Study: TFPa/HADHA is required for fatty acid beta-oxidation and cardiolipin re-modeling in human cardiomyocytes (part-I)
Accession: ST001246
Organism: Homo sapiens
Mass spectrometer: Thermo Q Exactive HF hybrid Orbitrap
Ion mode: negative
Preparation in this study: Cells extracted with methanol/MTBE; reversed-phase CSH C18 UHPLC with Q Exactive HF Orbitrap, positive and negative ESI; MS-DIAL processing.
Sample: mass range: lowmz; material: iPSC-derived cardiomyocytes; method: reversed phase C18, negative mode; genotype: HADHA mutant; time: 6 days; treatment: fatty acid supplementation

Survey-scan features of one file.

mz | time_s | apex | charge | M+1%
118.9683 | 45 | 1.5e5 | - | -
143.9903 | 46 | 2.4e5 | - | -
116.9712 | 46 | 3.2e5 | - | -
119.9458 | 46 | 4.7e5 | - | -
212.0590 | 46 | 3.5e5 | - | -
212.0147 | 47 | 3.6e5 | - | -
212.0216 | 47 | 3.3e5 | - | -
136.0505 | 48 | 1.2e5 | - | -
212.0556 | 49 | 2.4e5 | - | -
143.9145 | 49 | 5.8e5 | - | -
354.2650 | 49 | 1.4e5 | - | -
100.9323 | 50 | 7.7e5 | - | -
127.0001 | 50 | 7.2e5 | - | -
136.8906 | 50 | 1.4e5 | - | -
212.0489 | 50 | 1.2e5 | - | -
120.0555 | 50 | 4.5e5 | - | -
212.0967 | 50 | 1.2e5 | - | -
325.1843 | 51 | 6.3e5 | 1 | 22
271.2278 | 51 | 1.2e5 | - | -
212.1281 | 52 | 5.3e5 | 1 | 14
208.3530 | 52 | 1.2e5 | - | -
119.9458 | 53 | 5.1e5 | - | -
120.0555 | 54 | 4.2e5 | - | -
246.9812 | 54 | 1.8e5 | - | -
215.8978 | 54 | 1.2e5 | - | -
212.0182 | 55 | 6.8e5 | - | -
143.9145 | 55 | 5.1e5 | - | -
141.0000 | 55 | 4.2e5 | - | -
116.9332 | 55 | 1.3e5 | - | -
199.1698 | 55 | 9.0e5 | 1 | 14
212.0933 | 55 | 2.2e5 | - | -
212.9249 | 55 | 1.4e5 | - | -
211.2292 | 55 | 1.3e5 | - | -
273.0921 | 55 | 1.3e5 | - | -
212.1312 | 56 | 7.1e5 | - | -
545.1869 | 56 | 3.5e5 | 1 | 31
555.2158 | 56 | 1.9e5 | - | -
569.2314 | 57 | 4.3e5 | 1 | 38
572.2058 | 57 | 3.4e5 | 1 | 32
100.9323 | 58 | 9.3e5 | - | -
356.2808 | 58 | 4.4e5 | 1 | 25
353.2123 | 58 | 3.3e5 | - | -
253.2170 | 58 | 2.0e5 | - | -
456.3356 | 60 | 1.2e5 | - | -
297.2435 | 60 | 5.6e5 | 1 | 22
143.9145 | 60 | 5.2e5 | - | -
233.1544 | 60 | 3.0e5 | 1 | 19
500.2788 | 60 | 3.0e5 | 1 | 28
509.2888 | 60 | 2.8e5 | 1 | 30
480.3810 | 60 | 2.4e5 | 1 | 42
466.3649 | 60 | 2.2e5 | - | -
483.3555 | 60 | 1.7e5 | - | -
307.1948 | 60 | 1.6e5 | - | -
120.0555 | 61 | 4.6e5 | - | -
143.9904 | 61 | 2.1e5 | - | -
354.2651 | 61 | 2.0e5 | - | -
500.3599 | 61 | 1.7e5 | - | -
212.1278 | 64 | 4.7e5 | - | -
141.0000 | 64 | 4.2e5 | - | -
225.1856 | 64 | 3.2e5 | 1 | 19
221.1543 | 64 | 1.6e5 | - | -
212.0524 | 65 | 1.4e5 | - | -
203.0568 | 65 | 1.1e5 | - | -
250.1449 | 66 | 2.5e5 | - | -
142.0400 | 67 | 2.0e5 | - | -
212.0488 | 68 | 1.1e5 | - | -
141.0000 | 68 | 4.4e5 | - | -
213.1855 | 69 | 3.5e5 | 1 | 10
212.0191 | 70 | 7.0e5 | 1 | 11
212.1275 | 70 | 3.9e5 | - | -
212.0968 | 70 | 1.3e5 | - | -
130.0399 | 71 | 4.5e5 | 1 | 8
450.1667 | 71 | 1.1e5 | - | -
122.0348 | 71 | 2.7e5 | - | -
136.8905 | 71 | 1.6e5 | - | -
604.2409 | 71 | 1.4e5 | - | -
156.9800 | 71 | 1.3e5 | - | -
522.2371 | 72 | 3.3e5 | 1 | 28
549.2561 | 72 | 2.6e5 | 1 | 31
116.0694 | 72 | 1.6e5 | - | -
473.2828 | 72 | 1.5e5 | - | -
267.2331 | 72 | 1.1e5 | - | -
546.2817 | 72 | 7.4e5 | 1 | 27
628.2848 | 72 | 2.9e5 | - | -
532.2660 | 72 | 2.3e5 | 1 | 28
121.0395 | 72 | 2.3e5 | - | -
486.2603 | 72 | 2.0e5 | 1 | 19
929.5656 | 72 | 1.7e5 | 1 | 42
951.5474 | 72 | 1.2e5 | 1 | 29
622.2685 | 72 | 1.2e5 | - | -
554.3468 | 74 | 1.6e5 | - | -
321.2105 | 74 | 1.2e5 | - | -
212.0163 | 74 | 7.0e5 | - | -
120.0555 | 75 | 4.7e5 | - | -
117.0446 | 75 | 1.6e5 | - | -
106.0398 | 75 | 5.7e5 | - | -
165.0400 | 75 | 2.6e5 | - | -
251.2017 | 75 | 2.4e5 | - | -
143.9903 | 75 | 1.6e5 | - | -
554.2891 | 75 | 1.6e5 | 1 | 21
